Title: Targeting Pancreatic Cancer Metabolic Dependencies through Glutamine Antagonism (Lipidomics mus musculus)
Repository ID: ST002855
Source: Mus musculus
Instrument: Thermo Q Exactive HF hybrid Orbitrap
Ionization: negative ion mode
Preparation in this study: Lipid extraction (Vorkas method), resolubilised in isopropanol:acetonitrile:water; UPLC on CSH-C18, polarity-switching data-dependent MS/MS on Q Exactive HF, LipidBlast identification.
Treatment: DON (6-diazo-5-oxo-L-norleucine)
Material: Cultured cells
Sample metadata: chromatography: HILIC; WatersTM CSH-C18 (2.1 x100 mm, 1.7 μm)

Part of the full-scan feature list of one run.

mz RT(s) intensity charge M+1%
654.510 158 4.9e4 1 34
841.704 158 4.3e4 1 44
668.526 158 3.2e4 1 48
451.191 158 2.8e4 3 64
480.369 158 2.8e4 - -
378.241 158 2.6e4 - -
465.062 158 2.6e4 - -
505.375 158 2.5e4 1 31
799.657 158 2.1e4 1 59
739.443 158 1.9e4 1 48
508.985 158 1.9e4 - -
488.314 158 1.8e4 - -
387.026 158 1.8e4 - -
419.320 158 1.7e4 - -
449.360 158 1.7e4 - -
393.285 158 1.6e4 - -
438.322 158 1.6e4 - -
371.066 158 1.5e4 - -
464.374 158 1.5e4 - -
586.334 158 1.4e4 - -
395.258 158 1.4e4 - -
474.298 158 1.3e4 - -
887.617 158 1.3e4 - -
481.278 158 1.2e4 - -
508.364 158 1.1e4 - -
600.350 158 1.1e4 - -
518.345 158 1.1e4 - -
352.213 158 1.0e4 - -
382.956 158 9.6e3 - -
479.265 158 9.4e3 - -
480.491 158 6.6e3 - -
402.270 159 1.5e4 - -
523.001 159 1.4e4 - -
474.289 159 1.4e4 - -
373.045 159 1.2e4 - -
351.083 159 1.1e4 - -
544.313 159 8.0e3 - -
373.010 161 3.6e4 - -
380.257 161 3.4e4 1 24
463.328 161 2.7e4 - -
